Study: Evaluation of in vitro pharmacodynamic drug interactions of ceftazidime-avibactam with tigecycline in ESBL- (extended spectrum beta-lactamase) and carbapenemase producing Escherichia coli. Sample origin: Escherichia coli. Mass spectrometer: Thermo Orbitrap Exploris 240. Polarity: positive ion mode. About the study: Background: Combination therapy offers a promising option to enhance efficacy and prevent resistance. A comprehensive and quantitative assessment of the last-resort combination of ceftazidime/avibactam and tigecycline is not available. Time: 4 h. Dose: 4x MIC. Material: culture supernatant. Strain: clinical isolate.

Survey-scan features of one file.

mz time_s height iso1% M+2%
140.068 342 5.7e5 - -
452.250 344 3.6e6 25 -
378.202 344 2.9e6 24 -
488.318 344 2.3e6 24 -
358.161 344 1.2e6 - -
255.158 344 1.0e6 - -
227.102 345 4.8e6 12 -
70.065 345 4.2e6 4 -
203.139 345 1.7e6 - -
372.237 345 5.8e5 - -
216.136 346 2.3e6 - -
377.185 347 1.4e6 - -
454.266 347 8.8e5 28 -
120.090 348 7.7e5 - -
118.104 348 6.3e5 - -
314.218 348 5.1e6 14 -
215.128 348 1.6e6 - -
329.149 348 1.5e6 24 -
118.068 348 5.3e5 - -
431.297 349 4.2e6 16 -
237.123 349 3.7e6 15 -
546.349 349 3.4e6 25 -
70.064 349 3.1e6 - -
90.055 349 1.8e6 - -
215.151 349 1.1e6 - -
150.058 350 5.7e6 - -
319.205 350 2.1e6 - -
577.297 350 1.5e6 - -
356.158 350 1.4e6 18 -
340.184 350 8.2e5 - -
592.333 350 7.9e5 34 -
320.163 350 7.9e5 - -
146.060 350 5.4e5 - -
216.136 351 5.5e6 10 -
169.133 351 1.5e6 - -
74.060 351 7.1e5 - -
253.095 352 5.7e5 - -
215.144 353 7.0e6 - -
141.066 353 2.4e6 9 -
215.183 353 2.1e6 13 -
588.360 353 1.5e6 40 -
256.165 353 6.1e5 - -
329.134 353 5.3e5 - -
374.228 354 5.2e6 19 -
215.148 354 2.4e6 - -
441.234 354 1.9e6 - -
288.191 354 1.3e6 - -
215.150 354 1.3e6 - -
348.203 354 1.2e6 - -
447.224 354 1.1e6 36 -
603.370 354 1.0e6 33 -
215.123 354 9.5e5 - -
403.255 354 7.1e5 - -
370.174 354 6.5e5 - -
500.307 355 2.6e6 32 -
182.081 355 1.2e6 - -
502.323 355 1.1e6 34 -
352.186 355 7.3e5 - -
512.271 355 7.2e5 - -
308.158 355 5.9e5 - -
566.318 356 1.9e6 25 -
574.344 356 1.6e6 30 -
120.065 356 1.1e6 - -
324.132 356 9.6e5 - -
273.156 356 7.9e5 - -
495.281 357 2.4e6 28 -
302.150 357 1.8e6 23 -
611.375 357 1.1e6 33 -
136.076 357 9.5e5 - -
617.386 357 9.3e5 39 -
559.344 357 9.1e5 36 -
427.255 357 6.3e5 - -
442.238 357 5.2e5 - -
488.307 358 3.4e6 22 -
274.176 358 2.6e6 13 -
76.076 358 2.4e6 - -
397.244 358 2.2e6 29 -
630.316 358 6.6e5 - -
312.132 358 5.8e5 - -
217.097 358 5.6e5 - -
61.010 359 1.0e6 - -
144.102 359 7.0e5 - -
213.160 359 6.5e5 - -
131.118 360 6.6e6 8 -
357.213 360 4.9e6 16 -
643.348 360 1.1e6 - -
344.145 360 7.4e5 - -
395.169 360 6.4e5 - -
623.342 360 5.3e5 - -
578.321 361 2.4e6 34 -
543.313 361 1.7e6 23 -
681.384 361 7.8e5 36 -
603.316 361 7.0e5 - -
706.379 361 5.6e5 - -
471.292 362 1.8e6 23 15
114.091 362 1.4e6 - -
373.160 362 8.6e5 - -
699.341 362 4.6e6 32 7
248.110 362 1.2e6 - -
150.054 362 1.2e6 - -
